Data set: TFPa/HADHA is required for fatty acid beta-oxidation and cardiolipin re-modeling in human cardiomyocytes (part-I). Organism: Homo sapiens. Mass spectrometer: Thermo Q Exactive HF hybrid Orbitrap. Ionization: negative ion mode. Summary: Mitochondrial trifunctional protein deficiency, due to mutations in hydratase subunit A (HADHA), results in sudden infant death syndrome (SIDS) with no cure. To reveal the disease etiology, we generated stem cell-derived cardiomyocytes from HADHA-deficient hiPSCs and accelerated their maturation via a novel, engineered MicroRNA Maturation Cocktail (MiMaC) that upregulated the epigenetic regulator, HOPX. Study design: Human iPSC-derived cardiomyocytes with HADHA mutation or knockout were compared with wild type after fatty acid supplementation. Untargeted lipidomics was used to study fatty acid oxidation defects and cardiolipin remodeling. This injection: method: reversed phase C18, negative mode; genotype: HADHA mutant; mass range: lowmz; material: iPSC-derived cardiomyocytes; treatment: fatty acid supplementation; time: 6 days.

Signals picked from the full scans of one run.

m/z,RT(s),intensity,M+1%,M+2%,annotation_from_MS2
537.0169,25,1.9e6,-,-,
551.0327,25,1.8e6,-,-,
440.9981,25,1.4e6,-,-,
227.0646,25,1.2e6,-,-,
294.0936,25,1.1e6,-,-,
320.9970,25,2.3e6,-,-,
171.1017,25,2.0e6,12,-,
403.0001,25,1.1e6,-,-,
156.9899,26,8.3e6,4,9,
100.9324,26,2.1e6,-,-,
166.0500,26,1.1e6,-,-,
164.0707,27,3.1e6,8,-,
229.0867,27,1.1e6,13,-,
112.9844,27,1.7e6,-,-,
165.9781,29,2.6e7,7,9,
339.2652,32,1.4e7,20,3,
146.9649,33,1.8e6,-,-,
157.1224,34,3.1e6,12,-,
116.9273,34,1.6e6,-,-,
277.1808,35,1.6e6,21,-,
239.0593,36,1.1e6,-,-,
116.9273,36,2.5e6,-,-,
374.2447,38,1.4e8,23,3,
434.2659,38,1.1e8,25,4,
420.2505,38,4.0e7,24,4,
749.4981,38,5.5e6,50,13,
108.5663,38,1.3e6,-,-,
410.2216,38,2.4e7,23,31,
437.2404,38,1.0e7,25,4,
785.4749,38,2.5e6,47,33,
100.9323,38,1.2e6,-,-,
158.9745,39,1.7e6,-,-,
116.9273,40,2.6e6,-,-,
311.1687,41,3.3e6,18,4,
273.0922,42,2.2e6,24,-,
239.1585,43,2.8e6,-,-,
299.1798,43,1.5e6,-,-,
285.1642,43,1.1e6,-,-,
325.1843,43,6.3e6,18,4,
390.2400,43,5.3e6,25,-,
354.2651,43,2.7e6,19,-,
269.2123,43,1.7e6,16,-,
185.1540,43,1.2e6,-,-,
313.0786,44,1.1e6,-,-,
339.1998,44,1.1e6,-,-,
141.0159,48,4.0e6,-,-,
146.9649,51,1.5e6,-,-,
116.9273,54,1.2e6,-,-,
116.9273,63,1.1e6,-,-,
146.9649,65,1.6e6,-,-,
528.2735,70,1.3e6,28,6,
100.9324,71,1.1e6,-,-,
464.2782,72,1.2e7,24,4,
205.1593,80,4.4e6,14,-,
301.2173,80,1.1e6,24,-,
554.3466,81,2.0e6,29,7,
281.2485,86,1.6e6,18,2,
227.2013,86,4.3e6,16,1,
253.2172,98,1.8e6,20,-,
568.3624,100,1.2e7,31,5,
554.3466,100,2.5e6,30,6,
303.2329,103,2.4e7,23,2,
146.9649,105,1.5e6,-,-,
100.9323,105,1.2e6,-,-,
329.1912,108,7.8e6,25,4,
241.2171,108,1.4e6,14,-,
279.2330,110,1.5e7,19,2,
100.9324,111,1.9e6,-,-,
329.2487,114,2.7e6,24,3,
437.2910,115,1.4e6,29,5,
239.0594,116,1.8e6,-,-,
582.3782,123,1.9e6,33,7,LPC 18:0; C26H54NO7P [M+CH3COO]-
100.9324,124,1.3e6,-,-,
305.2487,127,2.3e6,26,1,
258.2515,133,7.0e7,17,1,
116.9273,133,1.3e6,-,-,
514.4922,133,1.2e6,40,-,
255.2328,134,5.4e8,17,2,
511.4732,134,5.5e6,31,-,
337.2361,134,5.3e6,17,-,
301.2384,134,3.9e6,18,-,C17H33O4-
100.9323,134,2.6e6,-,-,
323.2202,134,1.9e6,23,-,
533.4550,134,1.2e6,27,-,
305.2486,134,2.3e7,21,2,
146.9649,137,1.8e6,-,-,
405.2226,138,1.1e6,36,6,
389.2911,142,1.1e6,22,-,
331.2645,145,4.8e6,26,4,
340.2857,145,3.0e6,18,2,
116.9273,145,2.7e6,-,-,
367.2440,146,4.6e6,21,37,
100.9324,146,3.3e6,-,-,
316.2412,146,1.8e6,16,31,
325.1844,146,1.1e6,20,-,
281.2486,146,1.1e8,20,2,
415.2623,146,2.3e6,24,29,
363.2519,146,1.9e6,23,-,
439.3066,147,1.6e6,26,-,
339.2329,148,7.5e6,23,3,
415.3067,153,2.8e6,27,4,
146.9649,155,1.4e6,-,-,
100.9324,158,1.4e6,-,-,
307.2643,160,1.3e6,21,-,
415.3067,162,1.3e6,22,-,
269.2487,163,2.9e6,18,1,
239.0594,167,4.8e6,-,-,
223.0279,167,1.3e6,-,-,
313.0785,167,1.8e6,-,-,
146.9649,167,1.5e6,-,-,
100.9323,168,1.6e6,-,-,
389.2911,169,3.3e6,23,-,
379.2620,169,1.1e6,23,29,
403.3066,170,9.9e6,24,3,
100.9324,171,1.9e6,-,-,
403.3064,176,1.7e8,24,4,
389.2910,176,4.9e7,23,-,
379.2621,176,2.0e7,21,34,
141.0158,176,4.9e6,-,-,
367.2441,176,4.6e6,21,33,
100.9323,176,4.1e6,-,-,
269.2486,176,2.5e6,18,-,
100.8264,176,1.9e6,-,-,
116.9273,176,1.2e6,-,-,
127.0001,176,1.1e6,-,-,
333.2800,181,6.6e6,25,4,
100.9324,182,2.0e6,-,-,
100.9324,184,3.2e6,-,-,
367.2441,186,1.2e7,18,-,
394.2629,186,2.4e6,-,-,
457.3172,186,2.8e7,26,5,
329.2698,186,5.1e6,24,-,C19H37O4-
351.2516,186,2.7e6,21,-,
443.3018,186,2.3e6,34,-,
681.5682,186,1.5e6,54,-,
283.2641,187,6.9e8,20,2,
433.2726,187,1.4e7,24,30,
365.2672,187,9.4e6,22,2,
567.5361,187,7.7e6,43,10,
615.5394,187,5.5e6,42,10,
589.5183,187,3.7e6,36,6,C36H70NaO4-
468.3153,187,1.5e6,20,-,
369.2406,187,3.6e6,-,-,
158.9745,187,7.0e6,2,-,
100.9324,187,4.4e6,-,-,
116.9273,187,1.8e6,-,-,
139.0059,187,1.2e6,-,-,
417.3223,189,1.6e6,27,-,
309.2800,192,7.1e6,22,2,
417.3224,194,1.1e7,26,3,
403.3066,194,3.0e6,27,-,
100.9324,194,2.9e6,-,-,
146.9649,194,1.4e6,-,-,
313.0786,197,1.0e7,-,-,
165.0400,197,3.4e6,-,-,
100.9324,197,2.5e6,-,-,
314.0781,197,2.1e6,-,-,
239.0594,197,2.0e6,-,-,
315.0749,197,1.4e6,14,-,
655.1601,197,1.1e6,68,45,
127.0001,200,2.0e6,-,-,
943.3759,200,3.2e7,61,20,
391.2886,200,2.2e7,23,2,
377.2729,200,1.6e7,25,3,
929.3605,200,1.1e7,60,20,
255.2329,200,7.4e6,-,-,
505.3754,200,3.9e6,35,10,
463.3283,200,3.4e6,31,7,
104.8203,200,1.3e6,-,-,
433.3355,200,1.2e6,24,-,
331.2674,200,1.0e6,18,-,
329.1911,201,2.1e6,27,-,
335.2956,201,2.0e6,26,-,
491.3596,201,1.9e6,38,9,
127.0002,201,1.3e6,-,-,
946.3504,201,2.2e6,44,16,
919.3318,201,1.9e6,46,45,
449.3125,201,1.7e6,34,-,
100.9323,202,2.2e6,-,-,
297.2798,203,1.9e6,23,-,
146.9649,205,1.4e6,-,-,
447.3846,206,1.8e6,25,-,C29H51O3-
100.9323,211,2.6e6,-,-,
158.9745,214,4.2e6,-,-,
100.9323,214,2.5e6,-,-,
793.5038,216,2.4e6,50,-,PG 38:6; C44H75O10P [M-H]-
367.2441,216,1.4e6,-,-,
769.5036,218,2.8e6,45,13,PG 36:4; C42H75O10P [M-H]-
100.9323,218,2.8e6,-,-,
729.1789,219,1.3e6,62,38,
165.0399,219,8.6e6,3,7,
313.0785,219,4.3e6,-,-,
239.0594,219,3.0e6,-,-,
311.2956,220,8.7e6,22,3,
743.4881,222,1.8e6,45,8,C40H72O10P-
337.3114,223,1.4e6,30,-,
959.3533,225,1.2e6,62,26,
819.5197,226,4.0e6,48,16,PG 40:7; C46H77O10P [M-H]-
1151.7069,226,1.3e6,67,22,
100.9324,230,2.6e6,-,-,
745.5039,231,2.4e6,44,-,PG 34:2; C40H75O10P [M-H]-
795.5196,231,4.9e6,46,-,PG 38:5; C44H77O10P [M-H]-
539.3958,232,1.3e6,37,-,
525.3800,232,1.2e6,34,8,
821.5354,234,3.8e6,46,13,PG 40:6; C46H79O10P [M-H]-
771.5194,235,2.0e7,46,13,
100.9324,236,2.4e6,-,-,
537.3801,237,1.2e6,31,6,
325.3112,238,1.5e6,22,-,
857.5199,238,1.6e7,50,16,
821.5352,242,1.5e6,51,13,PG 40:6; C46H79O10P [M-H]-
883.5357,242,2.9e7,53,16,
491.3597,242,3.3e6,-,-,
833.5201,242,2.5e6,47,17,PI 34:2; C43H79O13P [M-H]-
797.5352,243,4.7e6,49,14,PG 38:4; C44H79O10P [M-H]-
909.5514,243,1.3e6,48,15,PI 40:6; C49H83O13P [M-H]-
241.0563,244,1.4e6,-,-,
239.0594,244,1.4e7,-,-,
165.0399,244,7.3e6,4,6,
223.0279,244,4.1e6,-,-,
313.0786,244,2.6e6,-,-,
803.1982,244,2.0e6,73,61,
240.0583,244,1.6e6,12,-,
859.5355,245,4.4e6,46,14,PI 36:3; C45H81O13P [M-H]-
100.9323,245,2.4e6,-,-,
759.5669,249,1.2e6,48,-,C39H77N2O6P [M+CH3COO]-
797.5351,249,5.2e6,49,12,PG 38:4; C44H79O10P [M-H]-
409.3113,249,4.9e6,30,6,
100.9323,249,1.9e6,-,-,
747.5196,250,7.8e6,47,11,PG 34:1; C40H77O10P [M-H]-
505.3754,250,6.4e6,37,9,
463.3283,250,3.8e6,30,7,
823.5509,250,2.6e6,52,19,PG 40:5; C46H81O10P [M-H]-
146.9649,250,1.6e6,-,-,
745.5040,250,1.4e6,40,-,PG 34:2; C40H75O10P [M-H]-
515.3954,250,5.4e6,31,6,
927.3814,250,4.9e6,63,18,
329.1911,250,4.0e6,27,3,
555.1709,250,3.8e6,31,7,
913.3657,250,1.7e6,51,19,
903.3366,250,1.1e6,61,45,
141.0158,251,4.6e6,-,-,
445.3689,253,1.4e6,43,-,
449.3126,253,2.2e6,31,3,
100.9323,253,1.8e6,-,-,
773.5349,254,3.3e7,47,12,C42H79O10P [M-H]-
100.9323,255,2.0e6,-,-,
339.3267,257,4.4e6,24,-,
100.9323,257,1.9e6,-,-,
812.5465,257,1.4e6,52,13,PC 34:4; C42H76NO8P [M+CH3COO]-
861.5420,257,1.2e6,20,-,
365.3425,258,1.1e6,29,-,
859.5355,258,6.8e6,48,-,PI 36:3; C45H81O13P [M-H]-
809.5199,258,1.6e6,52,-,PI 32:0; C41H79O13P [M-H]-
799.5511,259,1.9e6,50,13,PG 38:3; C44H81O10P [M-H]-
911.5666,262,1.3e6,57,13,PI 40:5; C49H85O13P [M-H]-
788.5461,262,1.3e6,43,14,
835.5355,262,1.4e7,43,13,PI 34:1; C43H81O13P [M-H]-
834.5306,262,3.3e6,-,-,
491.3597,264,4.2e6,-,-,
100.9323,265,1.4e6,-,-,
885.5511,266,6.7e7,52,15,
721.5038,267,1.9e6,33,8,PG 32:0; C38H75O10P [M-H]-
911.5669,268,2.4e6,54,19,PI 40:5; C49H85O13P [M-H]-
838.5590,269,2.2e6,48,14,PC 36:5; C44H78NO8P [M+CH3COO]-
747.5196,270,2.1e7,42,11,PG 34:1; C40H77O10P [M-H]-
861.5512,270,4.9e6,51,15,PI 36:2; C45H83O13P [M-H]-
810.5304,270,4.9e6,48,14,
825.5676,270,1.5e6,44,-,
760.5145,270,1.4e6,49,-,PS 34:1; C40H76NO10P [M-H]-
492.3622,270,1.4e6,-,-,
239.0594,272,2.1e7,-,-,
313.0786,272,9.7e6,-,-,
836.5459,272,7.2e6,54,-,PS 40:5; C46H80NO10P [M-H]-
223.0279,272,6.5e6,-,-,
165.0399,272,5.4e6,4,7,
877.2167,272,2.7e6,83,71,
240.0583,272,2.5e6,11,7,
241.0563,272,2.2e6,-,-,
314.0781,272,2.2e6,-,-,
315.0749,272,1.3e6,13,-,
840.5773,274,1.2e6,55,15,
786.5305,274,4.4e6,44,-,PS 36:2; C42H78NO10P [M-H]-
773.5348,276,3.6e6,48,-,PG 36:2; C42H79O10P [M-H]-
353.3426,276,1.6e6,22,-,
747.5671,277,7.5e6,47,12,
761.5825,277,3.9e7,47,12,
762.5096,277,1.8e6,53,15,
788.5448,277,1.2e6,42,10,
687.5419,277,1.1e6,42,9,
775.5505,278,7.4e6,45,13,PG 36:1; C42H81O10P [M-H]-
134.8935,281,1.4e6,-,-,
100.9323,282,2.5e6,-,-,
463.3283,282,2.4e6,-,-,
801.5667,282,7.9e6,50,13,PG 38:2; C44H83O10P [M-H]-
770.5372,282,3.9e6,45,-,C42H78NO9P [M-H]-
775.5518,282,3.7e6,-,-,PG 36:1; C42H81O10P [M-H]-
794.5352,282,2.3e6,-,-,
861.5507,282,2.2e6,70,24,PI 36:2; C45H83O13P [M-H]-
116.9272,283,1.4e6,-,-,
812.5460,284,8.4e7,47,14,
913.5826,284,3.5e7,53,18,PI 40:4; C49H87O13P [M-H]-
391.2886,284,2.1e7,26,2,
836.5457,284,1.7e7,46,21,PS 40:5; C46H80NO10P [M-H]-
786.5303,284,7.1e6,43,30,PS 36:2; C42H78NO10P [M-H]-
764.5467,284,6.6e6,40,17,PC 30:0; C38H76NO8P [M+CH3COO]-
897.5875,284,5.9e6,55,13,
871.5718,284,5.7e6,55,-,C47H84O12P-
720.4985,284,5.7e6,47,15,C41H72NO7P [M-H]-
750.5317,284,4.4e6,35,13,PC 30:0; C38H76NO8P [M+HCOO]-
686.4775,284,4.3e6,37,-,PE 32:2; C37H70NO8P [M-H]-
810.5302,284,3.9e6,54,-,
659.5141,284,2.9e6,35,10,
760.5146,284,2.8e6,-,-,
325.1843,284,2.7e6,-,-,
885.5502,284,2.4e6,59,-,
744.5218,284,2.3e6,55,-,C40H76NO9P [M-H]-
787.5973,284,2.2e6,43,9,
834.5289,284,2.2e6,53,-,
738.5092,284,2.1e6,48,23,
774.5322,284,2.1e6,-,-,
311.1688,284,1.8e6,-,-,
101.5098,284,1.4e6,-,-,
795.5384,284,1.2e6,32,-,
773.5823,284,1.1e6,67,-,
339.1999,284,1.1e6,21,-,
331.2674,284,8.8e6,15,1,
377.2728,284,7.6e6,23,3,
712.4934,284,2.5e6,51,-,
367.2440,285,1.8e7,21,35,
746.5131,285,3.4e6,55,-,
761.5346,285,2.5e6,41,-,PG 35:1; C41H79O10P [M-H]-
762.5075,285,2.4e6,57,-,PE 38:6; C43H74NO8P [M-H]-
244.0645,285,1.5e6,-,-,
433.3355,285,1.2e6,-,-,
505.3754,286,1.1e7,38,9,
158.9745,286,6.4e6,3,3,
394.2629,286,5.3e6,16,-,
100.9323,286,4.5e6,-,-,
776.5465,286,2.3e6,47,15,
139.0059,286,1.8e6,-,-,
799.5504,286,1.5e6,54,-,
839.5625,286,1.3e6,-,-,
115.9195,286,1.1e6,-,-,
358.1513,286,1.3e6,22,-,
134.8935,286,1.1e6,-,-,
887.5667,288,5.1e7,51,16,PI 38:3; C47H85O13P [M-H]-
720.4984,290,3.5e6,45,-,PE O-36:6; C41H72NO7P [M-H]-
840.5768,290,2.2e7,52,15,
826.5618,290,4.1e6,44,12,
838.5614,292,7.7e6,52,-,
746.5143,292,6.4e6,47,12,
790.5617,292,6.4e6,45,14,
812.5460,292,3.3e6,52,-,
852.5773,293,1.3e6,50,15,PC 38:5; C46H82NO8P [M+HCOO]-
866.5931,294,6.0e6,56,16,PC 38:5; C46H82NO8P [M+CH3COO]-
863.5666,296,6.7e6,50,16,PI 36:1; C45H85O13P [M-H]-
802.5616,296,5.8e6,47,13,PC 34:2; C42H80NO8P [M+HCOO]-
816.5773,296,3.4e7,48,13,PC 34:2; C42H80NO8P [M+CH3COO]-
788.5459,297,4.4e7,48,-,
738.5092,297,5.3e6,47,-,PE 36:4; C41H74NO8P [M-H]-
367.3580,299,8.1e6,26,4,
749.5347,299,4.7e7,46,12,PG 34:0; C40H79O10P [M-H]-
842.5928,300,9.6e6,53,15,
828.5774,300,2.1e6,49,18,
764.5248,301,2.0e7,47,12,PE 38:5; C43H76NO8P [M-H]-
313.0786,301,1.2e7,-,-,
239.0594,301,1.0e7,-,-,
165.0399,301,8.1e6,5,7,
223.0279,301,2.7e6,-,-,
314.0780,301,2.6e6,-,-,
315.0749,301,1.8e6,15,-,
240.0581,301,1.4e6,10,-,
297.0471,301,1.3e6,-,-,
951.2355,301,1.1e6,86,87,
567.5111,302,1.2e7,41,8,C34H67N2O4-
553.4955,302,5.7e6,39,7,C33H65N2O4-
775.5506,302,3.4e6,49,-,PG 36:1; C42H81O10P [M-H]-
570.4857,303,1.2e6,-,-,
746.5144,304,3.1e6,44,-,
714.5090,304,2.0e6,42,14,PE 34:2; C39H74NO8P [M-H]-
842.5930,306,7.7e6,54,12,
824.5825,306,3.1e6,54,9,
828.5775,306,2.2e6,43,14,
100.9323,306,2.0e6,-,-,
134.8935,306,1.4e6,-,-,
802.5622,306,1.3e6,49,-,PC 34:2; C42H80NO8P [M+HCOO]-
772.5299,306,5.1e6,50,15,C45H76NO7P [M-H]-
445.3691,306,1.4e6,35,-,
158.9745,307,3.2e6,4,4,
100.9324,307,2.3e6,-,-,
429.3739,307,1.8e6,31,3,
740.5250,307,8.5e6,46,12,PE 36:3; C41H76NO8P [M-H]-
814.5616,307,3.2e6,53,-,PS 38:2; C44H82NO10P [M-H]-
838.5609,307,1.8e6,52,-,
889.5827,307,1.7e6,48,14,PI 38:2; C47H87O13P [M-H]-
141.0158,308,4.6e6,6,1,
850.5982,308,2.1e6,58,-,
868.6087,310,2.0e6,54,16,PC 38:4; C46H84NO8P [M+CH3COO]-
826.5982,311,2.8e6,56,14,C46H85NO9P-
